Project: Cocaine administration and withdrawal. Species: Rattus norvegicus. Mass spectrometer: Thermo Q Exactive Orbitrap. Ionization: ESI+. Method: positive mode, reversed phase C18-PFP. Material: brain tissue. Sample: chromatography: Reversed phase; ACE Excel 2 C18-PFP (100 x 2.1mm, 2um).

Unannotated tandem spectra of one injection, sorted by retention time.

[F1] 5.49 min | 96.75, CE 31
mz_array: [97.15, 79.09, 78.01, 69.08, 55.13]
intensity_array: [30, 61, 8, 50, 100]

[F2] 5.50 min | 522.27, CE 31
mz_array: [504.91, 503.94, 489.34, 432.87, 360.92, 360.21, 289.08, 288.30, 216.74, 216.02, 184.09, 145.01]
intensity_array: [100, 6, 2, 9, 11, 2, 33, 7, 11, 1, 26, 1]

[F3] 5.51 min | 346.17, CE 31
mz_array: [330.58, 329.11, 327.23, 315.09, 314.07, 313.03, 311.28, 297.13, 284.99]
intensity_array: [2, 100, 3, 2, 2, 11, 23, 2, 6]

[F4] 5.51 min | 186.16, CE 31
mz_array: [169.03, 168.25, 167.05, 157.20, 154.06, 153.06, 151.12, 143.11, 140.13, 139.16, 126.10, 123.17, 111.12, 110.06]
intensity_array: [100, 44, 39, 11, 15, 38, 14, 10, 10, 12, 10, 29, 9, 62]

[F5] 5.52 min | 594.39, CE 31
mz_array: [576.93, 561.46, 505.04, 504.22, 503.34, 432.79, 431.69, 360.89, 360.13, 289.02, 288.14, 216.98, 216.25]
intensity_array: [100, 1, 11, 2, 1, 21, 1, 19, 2, 57, 3, 8, 6]

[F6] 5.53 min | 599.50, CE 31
mz_array: [599.37, 582.25, 581.32, 580.69, 568.61, 567.20, 562.95, 549.16, 538.96, 534.87, 527.65, 441.06, 338.33, 336.76]
intensity_array: [100, 18, 85, 76, 19, 24, 27, 17, 15, 20, 14, 19, 16, 21]

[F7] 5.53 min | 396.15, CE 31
mz_array: [379.33, 378.14, 377.34, 364.64, 363.20, 361.30, 359.30, 351.06, 311.52, 309.07, 287.13, 264.54, 256.46, 153.10]
intensity_array: [100, 12, 49, 23, 63, 13, 11, 12, 12, 23, 67, 34, 14, 93]

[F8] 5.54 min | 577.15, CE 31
mz_array: [575.43, 560.42, 559.21, 558.36, 545.48, 544.09, 531.45, 530.08, 521.43, 520.36, 504.80, 473.35, 265.37, 237.41]
intensity_array: [100, 25, 42, 44, 44, 58, 21, 24, 24, 49, 37, 21, 47, 18]

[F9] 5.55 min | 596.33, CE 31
mz_array: [579.14, 578.08, 577.21, 506.21, 505.58, 504.46, 433.89, 432.83, 361.93, 360.97, 289.94, 288.86, 216.96, 216.15]
intensity_array: [3, 100, 27, 4, 11, 4, 15, 10, 10, 11, 25, 33, 6, 3]

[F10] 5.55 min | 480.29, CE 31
mz_array: [467.38, 462.10, 449.31, 448.65, 447.13, 435.30, 421.22, 419.13, 415.19, 339.32, 308.41, 265.35]
intensity_array: [2, 100, 2, 3, 7, 1, 1, 10, 2, 81, 2, 1]

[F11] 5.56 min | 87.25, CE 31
mz_array: [69.18, 57.20, 56.31, 55.10]
intensity_array: [65, 11, 1, 100]

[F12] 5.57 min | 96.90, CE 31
mz_array: [97.30, 82.23, 78.75, 69.18, 68.05, 55.21]
intensity_array: [13, 8, 18, 72, 10, 100]

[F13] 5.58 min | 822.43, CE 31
mz_array: [805.52, 803.27, 789.36, 605.34, 577.47, 551.45, 549.42, 523.47, 521.45]
intensity_array: [11, 1, 2, 1, 42, 23, 100, 68, 3]

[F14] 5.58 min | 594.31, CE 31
mz_array: [577.01, 576.35, 575.23, 562.39, 561.49, 560.69, 543.43, 504.85, 433.02, 432.25, 360.99, 360.38, 288.83, 216.67]
intensity_array: [100, 14, 3, 5, 20, 2, 2, 18, 17, 5, 18, 5, 72, 13]

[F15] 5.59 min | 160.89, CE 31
mz_array: [144.13, 143.05, 142.10, 133.08, 132.13, 129.03, 128.01, 119.23, 118.10, 117.05, 115.07, 114.08, 101.10]
intensity_array: [3, 11, 3, 2, 1, 100, 10, 1, 1, 6, 2, 2, 1]

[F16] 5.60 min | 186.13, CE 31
mz_array: [169.04, 168.24, 167.07, 157.13, 154.14, 153.04, 151.00, 140.27, 139.10, 126.06, 125.14, 123.10, 111.14, 110.04]
intensity_array: [100, 43, 68, 7, 20, 44, 16, 11, 15, 14, 8, 25, 9, 86]

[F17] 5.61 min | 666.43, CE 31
mz_array: [649.13, 648.22, 577.18, 576.54, 504.86, 432.96, 432.21, 431.14, 361.05, 360.31, 288.98, 288.34, 216.98, 216.12]
intensity_array: [100, 11, 12, 4, 23, 29, 9, 7, 21, 8, 66, 17, 8, 6]

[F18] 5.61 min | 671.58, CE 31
mz_array: [656.63, 653.95, 652.86, 640.50, 638.42, 610.70, 599.62, 416.26, 371.56, 369.25, 361.22, 359.53, 304.01, 303.32]
intensity_array: [21, 42, 75, 13, 39, 11, 17, 12, 35, 13, 12, 12, 14, 100]

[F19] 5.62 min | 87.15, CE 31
mz_array: [69.10, 57.21, 55.17]
intensity_array: [57, 10, 100]

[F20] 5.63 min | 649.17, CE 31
mz_array: [647.51, 632.78, 631.58, 630.71, 618.64, 617.06, 615.78, 603.47, 576.31, 573.48, 413.26, 412.64, 385.09, 279.15]
intensity_array: [100, 6, 10, 7, 6, 28, 9, 9, 7, 8, 6, 5, 5, 7]

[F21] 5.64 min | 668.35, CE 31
mz_array: [650.11, 649.39, 578.00, 506.11, 505.07, 433.83, 432.96, 432.29, 361.97, 360.79, 290.00, 288.95, 217.79, 216.89]
intensity_array: [100, 19, 12, 16, 8, 19, 13, 5, 16, 15, 30, 41, 5, 5]

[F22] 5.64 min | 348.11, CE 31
mz_array: [332.98, 330.40, 329.19, 319.32, 317.22, 316.27, 315.19, 301.17, 299.30, 297.36, 295.36, 291.13, 223.02, 202.69]
intensity_array: [29, 39, 100, 44, 48, 46, 38, 32, 31, 39, 30, 45, 29, 36]

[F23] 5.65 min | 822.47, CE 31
mz_array: [805.34, 803.51, 789.53, 605.56, 577.45, 551.42, 549.50, 523.46, 521.60]
intensity_array: [9, 1, 1, 2, 39, 23, 100, 65, 3]

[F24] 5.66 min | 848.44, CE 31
mz_array: [831.69, 831.04, 829.83, 828.95, 815.64, 813.93, 603.43, 577.48, 575.43, 573.33, 556.43, 551.44, 549.45, 313.30]
intensity_array: [13, 4, 2, 2, 1, 1, 21, 50, 78, 1, 2, 13, 100, 1]

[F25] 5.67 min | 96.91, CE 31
mz_array: [97.24, 79.23, 78.08, 69.09, 68.11, 67.01, 55.29, 54.54]
intensity_array: [19, 33, 10, 100, 50, 16, 44, 13]

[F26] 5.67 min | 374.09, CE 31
mz_array: [357.08, 341.16, 339.30]
intensity_array: [100, 2, 27]

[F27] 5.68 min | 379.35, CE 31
mz_array: [370.50, 362.03, 360.92, 347.32, 346.33, 343.08, 335.38, 333.31, 319.27, 288.92, 286.99, 216.71, 146.17, 144.98]
intensity_array: [3, 17, 100, 16, 15, 5, 5, 3, 3, 28, 3, 12, 3, 21]

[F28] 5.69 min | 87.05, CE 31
mz_array: [87.17, 69.08, 59.17, 57.09, 55.08]
intensity_array: [2, 55, 2, 9, 100]

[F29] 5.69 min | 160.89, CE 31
mz_array: [144.15, 143.00, 142.18, 133.10, 132.13, 129.03, 128.06, 119.15, 118.11, 117.07, 115.18, 114.28, 101.21]
intensity_array: [2, 8, 4, 2, 1, 100, 10, 2, 2, 6, 1, 1, 1]

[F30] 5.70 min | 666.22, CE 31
mz_array: [649.15, 648.53, 647.54, 634.54, 633.66, 633.00, 609.38, 605.63, 604.67, 603.57, 593.11, 485.35, 477.34, 319.32]
intensity_array: [45, 65, 100, 68, 50, 40, 30, 38, 88, 49, 25, 23, 26, 61]

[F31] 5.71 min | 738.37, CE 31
mz_array: [721.12, 720.42, 649.18, 648.56, 577.00, 576.20, 504.94, 503.90, 432.86, 431.80, 360.80, 288.97, 288.31, 216.60]
intensity_array: [100, 21, 16, 5, 24, 9, 44, 8, 55, 10, 48, 100, 22, 4]

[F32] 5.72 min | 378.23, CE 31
mz_array: [360.90, 359.37, 347.25, 346.30, 345.22, 289.09, 288.45, 261.16, 224.79, 216.81, 216.10, 188.93, 181.00, 145.10]
intensity_array: [100, 5, 12, 10, 4, 22, 6, 9, 9, 26, 5, 6, 11, 17]

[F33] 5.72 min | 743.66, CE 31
mz_array: [743.79, 725.16, 715.82, 708.37, 680.90, 671.63, 653.31, 602.54, 601.56, 505.56, 434.83, 433.58, 289.91, 289.11]
intensity_array: [47, 100, 13, 17, 14, 15, 17, 16, 14, 19, 28, 14, 14, 15]

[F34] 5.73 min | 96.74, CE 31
mz_array: [97.10, 79.22, 69.18, 55.10]
intensity_array: [25, 100, 74, 88]

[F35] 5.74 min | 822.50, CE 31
mz_array: [805.48, 804.85, 803.53, 790.16, 605.38, 577.44, 551.43, 549.42, 523.53, 521.42]
intensity_array: [9, 2, 1, 1, 1, 45, 27, 100, 72, 3]

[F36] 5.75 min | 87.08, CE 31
mz_array: [87.11, 69.08, 59.17, 57.10, 55.08]
intensity_array: [1, 47, 1, 10, 100]

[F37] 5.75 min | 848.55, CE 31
mz_array: [831.53, 830.63, 829.52, 813.53, 603.44, 577.46, 575.47, 551.49, 549.47]
intensity_array: [16, 3, 2, 1, 21, 46, 74, 9, 100]

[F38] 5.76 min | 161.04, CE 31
mz_array: [144.17, 143.03, 142.02, 133.11, 129.03, 128.27, 119.07, 118.12, 117.05, 115.07, 114.16]
intensity_array: [2, 6, 2, 2, 100, 8, 1, 1, 5, 1, 1]

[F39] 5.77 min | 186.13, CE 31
mz_array: [169.15, 168.29, 167.08, 157.15, 155.01, 154.06, 153.09, 149.14, 143.10, 139.12, 126.15, 123.18, 111.15, 110.09]
intensity_array: [48, 28, 65, 14, 8, 14, 67, 10, 9, 11, 12, 10, 9, 100]

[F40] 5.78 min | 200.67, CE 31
mz_array: [184.09, 183.04, 182.08, 173.06, 169.12, 168.02, 159.20, 157.03, 155.25, 154.04, 143.19, 141.07, 128.99, 111.15]
intensity_array: [7, 81, 57, 8, 88, 49, 12, 14, 11, 76, 100, 7, 7, 9]

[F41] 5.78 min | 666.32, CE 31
mz_array: [649.66, 648.76, 647.55, 635.45, 634.52, 633.45, 604.55, 576.54, 504.82, 503.19, 485.23, 383.20, 360.98, 288.63]
intensity_array: [24, 100, 63, 17, 34, 60, 26, 15, 26, 18, 17, 19, 29, 56]

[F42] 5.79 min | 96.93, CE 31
mz_array: [97.10, 79.16, 69.16, 68.04, 55.21]
intensity_array: [10, 69, 89, 25, 100]

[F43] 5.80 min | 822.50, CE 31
mz_array: [805.43, 804.63, 605.50, 577.43, 551.42, 549.45, 523.43, 521.53]
intensity_array: [8, 1, 1, 40, 23, 100, 68, 3]

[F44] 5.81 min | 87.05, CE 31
mz_array: [87.10, 69.11, 57.16, 55.14]
intensity_array: [2, 61, 13, 100]

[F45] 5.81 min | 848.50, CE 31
mz_array: [846.73, 831.47, 829.19, 813.79, 603.46, 577.56, 575.46, 551.63, 550.93, 549.50, 313.37]
intensity_array: [1, 17, 2, 1, 19, 49, 73, 9, 2, 100, 2]

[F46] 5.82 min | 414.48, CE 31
mz_array: [397.10, 395.48, 387.35, 383.20, 382.19, 381.15, 371.31, 369.19, 321.40, 302.25, 301.15, 295.21, 188.85, 171.12]
intensity_array: [9, 6, 6, 8, 8, 9, 10, 8, 6, 11, 100, 9, 15, 8]

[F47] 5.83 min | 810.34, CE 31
mz_array: [793.10, 791.68, 790.80, 777.39, 751.45, 750.43, 749.33, 649.17, 577.15, 505.17, 504.47, 432.90, 361.03, 288.99]
intensity_array: [74, 14, 17, 15, 15, 14, 58, 23, 24, 29, 23, 60, 43, 100]

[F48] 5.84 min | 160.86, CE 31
mz_array: [144.17, 143.15, 142.22, 133.13, 132.14, 129.03, 128.18, 119.19, 118.09, 117.13, 115.12, 114.13, 105.17, 101.11]
intensity_array: [5, 15, 8, 5, 3, 100, 20, 1, 2, 12, 3, 3, 2, 2]

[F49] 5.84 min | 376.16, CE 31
mz_array: [359.09, 358.47, 357.26, 345.22, 344.31, 343.27, 209.23]
intensity_array: [100, 13, 2, 1, 2, 2, 1]

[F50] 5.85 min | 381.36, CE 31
mz_array: [363.28, 362.19, 349.23, 348.48, 339.24, 325.01, 319.15, 307.32, 306.13, 297.10, 279.35, 263.98, 218.89, 200.32]
intensity_array: [99, 20, 100, 16, 57, 24, 32, 12, 14, 14, 14, 35, 15, 12]

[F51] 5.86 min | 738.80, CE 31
mz_array: [737.03, 721.40, 720.65, 719.64, 707.57, 706.53, 705.45, 695.40, 678.90, 677.59, 674.38, 597.58, 473.24, 264.60]
intensity_array: [40, 98, 71, 57, 73, 64, 100, 32, 58, 58, 81, 34, 53, 36]

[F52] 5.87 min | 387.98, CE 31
mz_array: [372.62, 371.25, 370.21, 369.23, 358.97, 357.07, 356.17, 355.12, 346.30, 343.05, 341.46, 328.15, 326.96, 244.06]
intensity_array: [19, 100, 63, 54, 88, 38, 31, 95, 18, 25, 28, 18, 42, 20]

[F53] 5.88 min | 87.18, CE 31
mz_array: [87.07, 69.16, 57.18, 55.14]
intensity_array: [2, 58, 11, 100]

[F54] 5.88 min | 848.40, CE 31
mz_array: [831.43, 829.58, 813.64, 603.45, 577.41, 575.43, 551.45, 549.49]
intensity_array: [18, 1, 1, 21, 50, 79, 11, 100]

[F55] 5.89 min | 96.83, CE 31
mz_array: [78.97, 68.96, 55.11]
intensity_array: [100, 48, 45]

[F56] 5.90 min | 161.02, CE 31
mz_array: [144.12, 143.09, 142.22, 129.00, 117.15, 101.11]
intensity_array: [2, 4, 2, 100, 5, 1]

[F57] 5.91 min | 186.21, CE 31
mz_array: [169.01, 168.25, 167.08, 157.14, 154.09, 153.06, 151.14, 149.19, 143.07, 139.19, 126.18, 123.07, 111.16, 110.07]
intensity_array: [100, 42, 65, 9, 13, 45, 17, 8, 6, 13, 9, 21, 11, 88]

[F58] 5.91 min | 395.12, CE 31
mz_array: [264.80, 264.10, 153.16]
intensity_array: [17, 3, 100]

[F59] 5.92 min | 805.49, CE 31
mz_array: [805.77, 795.27, 788.57, 787.65, 786.01, 774.56, 773.48, 772.53, 744.91, 743.74, 736.42, 699.84, 577.74, 411.46]
intensity_array: [92, 46, 79, 56, 76, 45, 58, 45, 55, 100, 42, 54, 70, 55]

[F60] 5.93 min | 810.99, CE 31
mz_array: [417.30]
intensity_array: [100]
